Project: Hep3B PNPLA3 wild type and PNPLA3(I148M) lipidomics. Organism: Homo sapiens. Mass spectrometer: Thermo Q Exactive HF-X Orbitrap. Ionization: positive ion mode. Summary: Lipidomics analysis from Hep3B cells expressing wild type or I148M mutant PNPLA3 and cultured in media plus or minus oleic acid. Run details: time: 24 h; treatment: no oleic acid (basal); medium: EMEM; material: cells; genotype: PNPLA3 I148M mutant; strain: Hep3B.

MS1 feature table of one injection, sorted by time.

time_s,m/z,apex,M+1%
1198,923.7015,3.3e6,-
1198,230.6987,1.9e6,-
1198,932.0479,1.7e6,-
1198,915.6372,1.6e6,-
1198,1000.8921,1.3e6,63
1198,1398.0252,1.2e6,-
1198,701.5822,9.9e5,-
1198,679.6341,8.8e5,-
1199,1801.5241,6.7e6,143
1199,535.4716,3.6e6,32
1199,214.4505,3.1e6,-
1199,509.4564,2.7e6,-
1199,1688.4779,2.3e6,119
1199,931.0323,2.3e6,-
1199,537.4873,2.3e6,-
1199,700.6064,1.9e6,-
1199,1751.5068,1.7e6,160
1199,829.6678,1.2e6,-
1199,1471.0361,9.7e5,-
1199,302.7935,9.5e5,-
1200,839.7101,5.4e6,-
1200,1775.5068,5.0e6,127
1200,879.7412,4.0e6,68
1200,904.6675,3.3e6,-
1200,561.4875,2.2e6,-
1200,1726.4962,1.6e6,-
1200,1663.4750,1.3e6,143
1200,224.1944,1.2e6,-
1200,864.7664,1.6e6,-
1200,787.6779,1.5e6,-
1200,788.6812,1.2e6,-
1200,282.2790,1.0e6,-
1201,814.6965,2.1e6,-
1201,979.7712,1.7e6,77
1201,338.3413,1.2e6,-
1201,1005.7883,1.1e6,-
1201,680.4801,1.0e6,-
1201,747.6630,1.0e6,-
1201,601.5181,9.6e5,-
1201,424.3629,5.4e5,-
1202,840.7130,2.9e6,36
1202,1476.0716,2.4e6,59
1202,891.7401,1.5e6,-
1202,419.3152,1.5e6,-
1202,867.6824,1.3e6,43
1202,547.4720,1.3e6,-
1202,1445.0203,1.0e6,-
1202,496.4204,9.5e5,-
1202,1028.9150,7.6e5,-
1202,394.3522,7.5e5,-
1202,352.2456,7.3e5,-
1202,562.4909,7.1e5,-
1202,856.6869,6.2e5,-
1203,865.7261,4.4e6,58
1203,825.6931,2.1e6,69
1203,881.6996,1.7e6,-
1203,916.7961,1.6e6,62
1203,384.3257,1.2e6,-
1203,587.5027,9.4e5,-
1203,1769.5430,6.2e5,-
1204,1006.8424,1.9e6,81
1204,1742.5207,1.4e6,-
1204,915.7417,1.4e6,54
1204,669.6240,7.3e5,-
1204,602.5221,6.2e5,-
1204,565.5664,6.1e5,-
1205,955.7698,5.8e6,91
1205,971.7441,2.3e6,76
1205,664.4571,1.1e6,-
1205,672.5249,8.0e5,-
1205,679.5678,6.5e5,-
1206,980.8257,6.2e6,76
1206,945.7301,6.0e6,68
1206,369.3514,3.9e6,34
1206,758.6447,2.2e6,-
1206,924.8882,2.2e6,-
1206,988.8314,1.5e6,-
1206,1857.5811,1.4e6,178
1206,512.4155,1.3e6,-
1206,704.6296,1.3e6,-
1206,653.5501,1.2e6,-
1206,1837.5313,7.8e5,-
1206,615.4862,7.3e5,-
1206,1793.5473,7.0e5,-
1206,1855.5724,5.8e5,-
1207,907.7746,2.4e6,-
1207,966.8455,2.3e6,-
1207,933.0805,1.5e6,73
1207,992.8598,7.8e5,-
1207,681.5948,7.7e5,-
1207,504.0405,6.5e5,-
1207,919.7154,6.5e6,55
1207,1805.5539,5.9e6,136
1207,941.8359,2.3e6,-
1207,1052.8640,1.6e6,99
1207,1784.4999,1.4e6,-
1208,1779.5395,6.1e6,122
1208,1831.5700,3.8e6,117
1208,985.8798,2.7e6,-
1208,916.6315,2.0e6,-
1208,1004.8399,1.2e6,-
1208,224.6921,1.1e6,-
1209,877.7256,7.0e6,48
1209,625.5190,4.6e6,47
1209,599.5034,3.9e6,45
1209,1753.5246,3.4e6,121
1209,881.7558,2.6e6,60
1209,651.5345,2.0e6,47
1209,931.8132,1.6e6,-
1209,893.7002,1.5e6,-
1210,1729.5233,7.0e6,123
1210,879.7395,6.9e6,-
1210,962.8164,6.0e6,97
1210,1710.5564,5.7e6,110
1210,1684.5463,5.6e6,-
1210,1737.5714,5.0e6,-
1210,214.4496,3.3e6,-
1211,885.8235,6.2e6,58
1211,1703.5048,4.7e6,123
1211,871.8411,2.4e6,-
1212,569.5405,3.2e6,-
1212,832.7463,1.7e6,-
1212,827.7812,1.7e6,-
1212,540.4466,1.7e6,-
1212,906.8038,1.6e6,-
1213,214.4529,4.8e6,-
1213,1665.4908,3.1e6,143
1213,851.7314,2.2e6,-
1213,870.7006,1.8e6,-
1214,1658.4446,4.4e6,111
1214,302.7938,1.7e6,-
1214,212.1939,1.5e6,-
1214,879.7849,4.8e6,-
1214,815.8979,2.1e6,-
1214,205.6848,1.8e6,-
1214,212.1885,1.7e6,-
1214,205.9406,1.1e6,-
1214,205.9360,1.1e6,-
1215,1632.4266,4.6e6,80
1215,843.6842,4.2e6,-
1216,822.6811,4.2e6,-
1216,1606.4151,2.8e6,135
1216,853.7707,2.2e6,-
1216,526.4310,1.7e6,-
1216,521.4561,1.7e6,-
1217,302.7893,1.7e6,-
1217,817.6693,1.6e6,-
1218,930.8114,6.8e6,59
1218,1757.5515,5.0e6,-
1218,1685.4627,3.8e6,63
1218,875.6887,3.0e6,-
1218,1808.5718,2.3e6,-
1218,975.8205,2.1e6,-
1218,482.4050,1.6e6,-
1218,313.2734,1.2e6,-
1218,218.9434,1.2e6,-
1219,875.8896,2.6e6,-
1219,916.8313,1.9e6,-
1219,1710.4789,1.8e6,119
1219,1737.4990,1.7e6,-
1219,547.4722,1.3e6,-
1220,895.7151,4.0e6,72
1220,882.3968,1.9e6,-
1220,867.2706,1.9e6,-
1220,760.6737,1.2e6,-
1221,869.6992,4.6e6,73
1221,929.7594,3.1e6,74
1221,841.5901,2.8e6,-
1221,684.6114,2.7e6,-
1221,856.0445,2.4e6,-
1221,707.6064,1.2e6,-
1222,903.7414,2.1e6,85
1222,1667.5083,2.1e6,98
1222,600.4679,1.2e6,-
1222,747.6630,9.2e5,-
1222,504.0398,7.8e5,-
1223,1026.8472,7.1e6,77
1223,990.8484,2.9e6,-
1223,702.6505,2.2e6,-
1223,724.6041,2.0e6,-
1223,614.4836,1.9e6,-
1223,1809.5801,1.9e6,102
1223,1451.0662,1.3e6,-
1223,1763.5132,1.1e6,-
1223,384.3256,1.1e6,-
1223,688.5195,1.0e6,-
1223,663.6401,9.5e5,-
1223,1758.5547,4.6e6,83
1223,921.7298,4.4e6,83
1223,627.5340,4.1e6,50
1223,1783.5659,3.5e6,116
1223,883.7732,2.1e6,70
1223,942.8434,2.1e6,-
1224,956.8262,5.7e6,67
1224,892.9476,1.7e6,-
1224,917.7563,1.6e6,79
1224,893.9390,1.1e6,-
1224,713.6540,1.1e6,-
1225,991.8501,2.0e6,-
1225,909.7300,2.0e6,-
1225,703.6546,1.4e6,-
1225,1452.0713,1.1e6,-
1226,893.7565,6.3e6,66
1226,1054.8791,6.0e6,98
1226,944.8255,2.5e6,66
1226,1748.5630,2.0e6,-
1226,981.7863,1.7e6,57
1226,725.6879,1.4e6,-
1226,584.4732,1.2e6,-
1226,1725.4960,1.1e6,-
1226,282.2788,9.5e5,-
1226,1027.9087,9.4e5,-
1227,369.3512,6.1e6,32
1227,1719.5383,5.1e6,107
1227,1734.5538,4.0e6,-
1227,688.6026,3.7e6,56
1227,1693.5223,2.8e6,119
1227,1736.5637,1.3e6,-
1227,215.6980,9.5e5,-
1228,883.7153,5.0e6,60
1228,863.8859,2.6e6,-
1228,1795.5675,2.3e6,159
1228,870.2393,2.3e6,-
1228,971.7469,1.9e6,-
1228,1777.5261,1.3e6,-
1228,1821.5831,1.1e6,102
1228,215.6925,1.1e6,-
1228,732.5497,9.9e5,-
1228,527.4347,7.4e5,-
1229,955.7763,5.2e6,71
1229,591.5343,3.4e6,45
1229,605.5497,3.0e6,-
1229,1006.8458,2.8e6,67
1229,855.4258,2.5e6,-
1229,905.8342,1.7e6,-
1229,856.4169,1.7e6,-
1229,1686.4750,1.6e6,133
1229,992.8577,1.5e6,-
1229,871.2557,1.4e6,-
1229,209.1888,9.3e5,-
1229,468.3887,8.4e5,-
1229,209.4398,8.3e5,-
1229,452.3941,7.7e5,-
1230,857.6990,4.7e6,57
1230,843.8851,2.5e6,-
1230,1660.4604,2.3e6,84
1230,829.7419,2.3e6,-
1230,844.9054,1.4e6,-
1230,830.7309,1.2e6,-
1230,209.1941,1.0e6,-
1230,1750.5081,9.4e5,-
1230,739.7029,9.0e5,-
1230,617.5500,8.4e5,-
1231,1629.4883,4.2e6,141
1231,1769.5546,3.0e6,145
1231,1743.5374,3.0e6,150
1231,1859.5976,1.7e6,-
1231,218.2113,8.7e5,-
1231,204.0977,7.0e5,-
1232,815.7094,6.4e6,57
1232,579.5339,4.5e6,35
1232,945.7309,3.6e6,66
1232,866.7809,3.0e6,54
1232,1834.5873,1.9e6,110
1232,512.4156,1.1e6,-
1233,760.5824,1.3e6,-
1233,702.5373,1.2e6,-
1233,352.2456,1.0e6,-
1233,983.8029,6.2e6,58
1233,1006.8662,5.0e6,34
1233,1034.8727,3.2e6,51
1233,1860.6045,2.4e6,-
1233,999.7775,2.2e6,-
1233,704.6292,1.6e6,-
1233,944.8278,1.5e6,-
1233,1823.5978,1.4e6,-
1233,964.9110,1.4e6,-
1234,935.8057,3.6e6,61
1234,679.5652,3.3e6,69
1234,961.4859,3.1e6,-
1234,944.2982,3.0e6,-
1234,1798.5858,2.5e6,67
1234,1824.6036,2.5e6,49
1234,993.8602,2.0e6,-
1234,945.2831,2.0e6,-
1234,1913.6441,1.9e6,142
1234,747.6610,1.1e6,-
1234,680.4798,1.0e6,-
1234,246.1009,8.9e5,-
1235,1887.6300,5.0e6,134
1235,1861.6137,4.5e6,125
1235,994.8782,3.5e6,73
1235,962.5019,2.2e6,-
1235,238.2036,1.5e6,-
1235,238.2105,9.9e5,-
1236,653.5503,5.1e6,50
1237,947.7447,4.8e6,66
1237,982.8453,4.8e6,-
1237,1836.6042,2.6e6,98
1237,935.1174,2.3e6,-
1237,918.6228,2.2e6,-
1237,419.3151,1.5e6,-
1238,720.5775,3.6e6,-
1238,968.8568,2.6e6,82
1238,1624.4015,2.5e6,-
1239,923.7438,5.6e6,53
1239,966.8483,5.5e6,-
1240,1811.6008,6.8e6,153
1240,1599.4002,6.6e6,108
1240,958.8408,5.3e6,68
1240,897.7315,5.7e6,57
1240,918.8447,4.1e6,-
1240,225.7000,1.7e6,-
1240,438.3787,1.1e6,-
1241,1741.5254,5.8e6,83
1241,869.2596,5.7e6,-
1241,219.1959,3.1e6,-
1241,885.4562,3.0e6,-
1241,219.2022,2.9e6,-
1241,219.4527,1.9e6,-
1241,302.7896,1.8e6,-
1241,658.5952,1.5e6,-
1242,884.4411,5.5e6,-
1242,219.4471,1.9e6,-
1243,1715.5073,6.9e6,-
1243,1733.5547,5.4e6,-
1243,214.4524,5.1e6,-
1243,1714.5121,3.4e6,-
1244,212.9432,2.2e6,-
1244,302.7935,1.9e6,-
1245,843.5715,7.1e6,-
1245,1688.4919,5.6e6,119
1245,871.7151,4.5e6,71
1245,859.1059,4.3e6,-
1245,212.6920,3.5e6,-
1245,212.6983,3.3e6,-
1245,606.5535,3.2e6,-
1245,212.9489,2.1e6,-
1245,526.4311,1.8e6,-
1245,701.6544,1.6e6,-
1246,206.1940,2.0e6,-
1246,614.4834,1.6e6,-
1247,1662.4666,5.4e6,145
1247,214.4496,3.4e6,-
1247,206.1885,2.2e6,-
1247,206.4445,1.4e6,-
1247,209.4044,1.4e6,-
1248,1636.4619,5.1e6,125
1248,938.8168,4.9e6,-
1248,1030.8800,4.6e6,55
1248,992.8641,4.0e6,86
1248,817.8851,3.9e6,-
1249,845.6988,4.9e6,42
1249,601.5188,2.5e6,50
1249,383.3304,2.8e6,-
1249,959.8476,2.1e6,-
1249,877.9044,1.8e6,-
1249,1671.5375,1.8e6,125
1250,575.5029,5.8e6,46
1250,932.8244,5.7e6,61
1250,897.7311,3.8e6,-
1250,1698.5569,3.5e6,-
1250,1787.5964,2.6e6,-
1250,1813.6144,1.8e6,104
1250,924.7491,1.7e6,-
1250,884.4393,1.5e6,-
1250,869.2615,1.4e6,-
1250,540.4469,1.2e6,-
1250,512.4157,8.9e5,-
1251,1723.5694,3.2e6,124
1251,946.7931,8.6e5,-
1251,637.6232,7.5e5,-
1252,1018.8800,1.1e6,-
1253,949.7602,2.1e6,77
1253,972.8579,1.8e6,-
1253,669.6248,9.9e5,-
1253,546.2841,7.7e5,-
1254,959.8018,4.9e6,73
1254,921.7865,4.2e6,71
1254,863.7880,2.7e6,-
1254,975.7761,2.2e6,-
1254,1511.3706,1.3e6,-
1254,1839.6285,1.1e6,126
1254,920.6117,8.3e5,-
1254,512.3008,6.2e5,-
1255,907.7715,6.3e6,72
1255,958.8425,2.5e6,-
1255,1749.5830,2.3e6,118
1255,629.5501,2.3e6,49
1255,1790.6165,2.1e6,74
1255,419.3153,1.9e6,-
1255,655.5660,1.8e6,-
1255,658.5954,1.8e6,-
1255,704.6302,1.7e6,-
1255,384.3256,1.2e6,-
1255,681.5848,9.5e5,-
1255,504.0405,8.9e5,-
1255,352.2454,8.6e5,-
1256,617.5499,7.0e6,43
1256,1775.6015,4.6e6,92
